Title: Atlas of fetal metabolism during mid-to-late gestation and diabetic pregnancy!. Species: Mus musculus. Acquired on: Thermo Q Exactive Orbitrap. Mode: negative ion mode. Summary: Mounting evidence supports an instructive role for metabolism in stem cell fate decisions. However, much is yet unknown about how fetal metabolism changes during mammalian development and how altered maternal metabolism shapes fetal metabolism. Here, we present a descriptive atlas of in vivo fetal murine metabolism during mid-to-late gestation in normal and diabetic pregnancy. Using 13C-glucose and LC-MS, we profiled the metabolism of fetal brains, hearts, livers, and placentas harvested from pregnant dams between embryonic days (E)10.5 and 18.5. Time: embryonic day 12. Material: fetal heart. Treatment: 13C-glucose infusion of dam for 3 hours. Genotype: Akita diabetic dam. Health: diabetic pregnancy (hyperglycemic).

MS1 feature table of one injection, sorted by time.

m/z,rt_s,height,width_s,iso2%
182.9371,1366,7.7e4,20,-
294.9025,1366,3.7e4,51,-
334.8949,1366,2.6e4,34,-
107.0348,1366,2.2e4,20,-
312.9136,1366,1.6e4,48,-
350.8685,1366,1.1e4,54,-
94.0284,1366,8.4e3,200,-
254.9183,1369,7.9e4,175,-
194.9046,1369,7.8e4,27,-
182.8966,1369,6.4e4,37,-
377.9816,1369,4.4e4,44,-
117.9271,1369,2.8e4,30,-
311.2945,1369,2.2e4,56,-
184.8929,1369,2.0e4,44,-
376.8593,1369,1.6e4,51,-
207.0108,1369,1.5e4,20,-
115.0498,1369,1.1e4,273,-
195.9046,1369,1.1e4,17,-
325.1831,1372,2.2e5,23,5
311.1677,1372,2.2e5,23,4
250.9468,1372,1.1e5,189,-
339.1986,1372,1.0e5,23,-
235.1203,1372,7.5e4,23,-
328.9239,1372,5.5e4,52,-
292.1911,1372,3.9e4,23,-
314.8849,1372,3.3e4,41,-
354.8773,1372,2.5e4,34,-
316.9064,1372,2.2e4,20,-
361.2587,1372,1.9e4,24,-
299.2583,1372,1.9e4,20,-
276.9005,1372,1.5e4,171,-
336.8668,1372,1.4e4,41,-
114.9326,1372,1.3e4,27,-
319.2300,1372,1.1e4,14,-
307.9943,1372,1.1e4,185,-
305.2146,1372,1.1e4,13,-
224.9980,1372,1.0e4,77,-
366.0462,1372,9.8e3,179,-
281.1596,1372,8.9e3,166,-
334.0180,1372,8.3e3,48,-
136.0389,1372,8.2e3,233,-
490.8723,1376,1.1e5,20,76
297.1520,1376,8.5e4,23,-
488.8753,1376,5.9e4,20,-
226.1801,1376,3.8e4,38,-
494.8664,1376,3.7e4,20,-
318.9035,1376,2.9e4,20,-
221.1535,1376,2.9e4,23,-
406.9010,1376,2.5e4,52,-
308.0566,1376,2.2e4,214,-
286.0123,1376,2.0e4,34,-
430.8697,1376,1.9e4,13,-
182.9978,1376,1.8e4,75,-
428.8720,1376,1.6e4,13,-
236.1647,1376,1.6e4,24,-
276.1959,1376,1.6e4,17,-
148.9510,1376,1.6e4,17,-
154.9459,1376,1.5e4,66,-
447.9945,1376,1.4e4,30,-
235.1328,1376,1.4e4,17,-
118.0075,1376,1.3e4,66,-
253.1437,1376,1.2e4,24,-
110.9985,1376,8.9e3,14,-
172.9914,1376,8.8e3,27,-
378.0440,1376,8.5e3,54,-
525.9714,1376,8.2e3,20,-
235.1805,1379,1.2e5,24,-
189.1303,1379,6.6e4,20,-
184.9321,1379,2.9e4,87,-
247.1807,1379,2.6e4,20,-
160.0752,1379,2.4e4,20,-
133.0643,1379,2.3e4,24,-
166.0453,1379,1.8e4,40,-
167.0524,1379,1.8e4,47,-
166.0746,1379,1.5e4,24,-
329.2870,1379,1.4e4,24,-
248.1647,1379,1.2e4,17,-
173.9563,1379,1.1e4,34,-
234.1490,1379,1.1e4,20,-
207.1378,1379,1.0e4,34,-
294.0618,1379,8.7e3,44,-
174.9533,1379,8.6e3,46,-
206.1621,1379,8.6e3,13,-
172.9566,1383,1.1e5,41,-
182.9361,1383,9.0e4,52,-
248.9723,1383,3.3e4,20,-
336.3261,1383,2.8e4,20,-
105.9344,1383,2.7e4,41,-
160.9101,1383,2.0e4,27,-
278.1863,1383,2.0e4,13,-
158.9102,1383,1.8e4,27,-
233.1900,1383,1.6e4,14,-
195.1016,1383,1.5e4,38,-
444.1972,1383,1.5e4,34,-
417.9740,1383,1.4e4,48,-
176.8421,1383,1.2e4,17,-
393.9552,1383,1.2e4,113,-
632.1705,1383,1.0e4,53,-
125.8983,1383,1.0e4,24,-
371.9739,1383,8.3e3,46,-
288.0570,1383,8.3e3,27,-
114.9347,1386,6.1e4,140,-
123.9006,1386,3.9e4,41,-
167.1175,1386,2.9e4,27,-
163.1113,1386,2.9e4,14,-
219.1390,1386,1.2e4,53,-
107.9326,1386,1.1e4,24,-
94.9687,1386,9.5e3,48,-
392.8622,1386,8.9e3,34,-
116.9329,1389,2.7e4,133,-
290.9014,1389,1.6e4,100,-
146.9646,1389,1.6e4,25,-
183.0801,1389,1.6e4,14,-
121.0644,1389,8.4e3,24,-
94.9915,1393,2.0e5,36,-
120.0440,1393,2.6e4,31,-
193.0966,1393,1.1e4,14,-
235.9525,1393,9.9e3,28,-
150.0005,1393,9.1e3,142,-
96.9833,1393,8.2e3,167,-
166.0471,1396,1.4e4,29,-
184.9260,1396,1.0e4,38,-
182.9796,1400,2.7e4,43,-
200.9106,1403,1.1e4,136,-
183.0285,1407,5.3e4,126,-
182.9326,1407,5.0e4,22,-
186.9322,1407,2.9e4,140,-
166.0458,1407,1.8e4,49,-
109.9404,1407,1.3e4,122,-
226.9248,1407,1.2e4,150,-
166.0788,1411,2.0e4,36,-
167.0521,1411,1.9e4,32,-
240.8698,1411,8.8e3,45,-
182.9546,1414,8.6e4,217,-
224.9293,1414,2.8e4,122,-
126.9035,1414,9.7e3,117,-
182.9462,1418,2.2e4,85,-
398.0197,1418,2.0e4,94,-
186.5168,1418,1.3e4,109,-
166.0391,1418,9.6e3,47,-
184.9367,1421,7.6e4,147,-
373.9802,1421,1.3e4,161,-
288.0571,1421,9.4e3,199,-
343.0623,1421,8.4e3,50,-
182.9340,1425,8.1e4,25,-
396.0244,1425,4.6e4,140,-
166.0280,1425,2.4e4,39,-
374.0426,1425,1.9e4,130,-
172.1408,1425,9.2e3,228,-
336.8975,1425,8.8e3,54,-
349.9917,1425,8.8e3,57,-
77.0129,1429,1.5e4,53,-
141.9362,1429,1.3e4,165,-
320.8942,1429,1.1e4,144,-
124.0058,1429,9.3e3,133,-
79.9555,1432,3.0e4,94,-
184.9301,1432,2.2e4,43,-
153.0906,1432,9.0e3,61,-
219.9388,1439,9.4e3,182,-
77.0129,1443,1.8e4,25,-
257.2386,1443,1.1e4,182,-
184.9939,1443,9.4e3,51,-
607.1116,1443,9.2e3,43,-
162.8919,1443,9.0e3,73,-
166.0823,1443,8.3e3,65,-
139.0055,1447,3.4e4,117,-
184.9877,1447,3.0e4,86,-
166.0760,1447,2.7e4,79,-
136.9407,1447,1.3e4,116,-
194.0810,1447,1.1e4,108,-
172.0603,1447,9.0e3,36,-
135.9609,1447,8.9e3,86,-
294.1782,1447,8.5e3,196,-
223.1328,1450,1.1e4,143,-
166.0603,1454,2.0e4,65,-
392.0303,1454,1.1e4,171,-
95.0123,1454,9.4e3,337,-
77.0128,1461,1.4e4,15,-
160.9101,1461,9.5e3,51,-
282.2794,1461,8.8e3,179,-
227.1641,1461,8.2e3,69,-
258.9201,1465,2.2e4,155,-
298.9124,1465,2.1e4,192,-
181.0855,1465,8.7e3,130,-
182.9349,1468,9.4e4,51,-
184.9314,1468,2.8e4,80,-
94.9689,1468,9.2e3,207,-
135.9259,1468,8.2e3,98,-
186.0756,1468,8.2e3,214,-
166.0454,1472,2.1e4,72,-
166.0782,1472,2.0e4,26,-
224.9980,1472,8.1e3,18,-
276.9309,1476,1.8e4,151,-
164.9825,1476,1.1e4,119,-
376.0380,1476,8.8e3,144,-
182.9909,1479,9.2e4,22,-
180.1018,1483,9.3e3,215,-
182.9797,1490,2.4e4,43,-
196.0964,1490,1.0e4,186,-
166.0602,1494,2.0e4,36,-
182.9290,1498,4.2e4,14,-
182.9983,1498,2.1e4,50,-
182.9376,1501,7.2e4,15,-
182.9813,1505,2.0e4,50,-
288.1206,1505,1.3e4,155,-
279.2320,1505,1.1e4,155,-
213.1484,1505,9.3e3,182,-
166.0685,1505,8.6e3,29,-
166.0389,1508,9.2e3,72,-
221.0809,1508,8.7e3,93,-
184.8934,1512,1.5e4,149,-
165.9956,1512,1.0e4,50,-
146.9858,1512,8.4e3,61,-
167.0524,1515,2.7e4,140,-
77.0130,1515,1.6e4,54,-
491.9891,1515,9.1e3,115,-
88.0470,1515,8.7e3,146,-
187.1325,1523,9.5e3,140,-
275.0915,1523,8.5e3,76,-
106.0395,1526,7.9e4,14,-
412.9850,1526,8.9e3,266,-
166.0773,1530,3.0e4,46,-
184.9885,1530,3.0e4,46,-
91.0295,1533,8.9e3,65,-
454.1736,1540,9.3e3,82,-
166.0459,1544,2.2e4,111,-
182.9369,1547,1.0e5,31,-
183.0299,1547,6.0e4,18,-
182.8980,1547,5.0e4,32,-
166.0646,1547,1.9e4,164,-
237.1333,1551,1.5e4,56,-
201.1120,1554,9.0e3,137,-
166.0602,1558,2.2e4,31,-
373.9802,1558,9.1e3,66,-
182.9552,1565,9.0e4,271,-
184.9864,1565,3.2e4,125,-
166.0320,1565,1.5e4,31,-
184.9512,1568,3.0e4,299,-
94.9914,1568,1.9e4,46,-
225.1233,1568,8.8e3,78,-
182.8954,1572,3.1e4,28,-
167.0523,1572,2.6e4,38,-
182.9761,1572,2.0e4,216,-
444.1971,1572,8.3e3,77,-
77.0130,1575,1.6e4,56,-
199.1442,1575,8.5e3,167,-
225.0759,1579,8.7e3,207,-
182.9347,1586,9.7e4,125,-
166.0290,1586,3.6e4,142,-
184.9316,1586,3.4e4,178,-
184.9513,1586,2.8e4,87,-
182.9982,1590,2.9e4,21,-
184.9256,1590,9.0e3,88,-
166.0383,1593,1.2e4,24,-
166.0821,1596,9.5e3,139,-
166.0645,1600,1.9e4,28,-
184.9944,1600,9.5e3,117,-
167.0524,1603,2.7e4,41,-
166.0454,1607,2.5e4,66,-
185.0288,1607,1.1e4,34,-
123.0436,1614,8.7e3,80,-
79.9555,1617,3.8e4,195,-
162.9593,1621,9.6e3,62,-
94.9914,1624,1.6e4,35,-
196.0964,1624,8.2e3,48,-
106.0395,1628,1.6e5,14,-
182.9552,1628,8.8e4,197,-
183.0301,1631,6.1e4,13,-
166.1087,1631,2.0e4,13,-
155.0334,1631,8.7e3,194,-
166.0601,1634,2.2e4,28,-
182.9268,1638,1.2e4,34,-
182.9922,1652,7.2e4,38,-
182.9818,1652,1.0e4,24,-
166.0755,1659,3.6e4,125,-
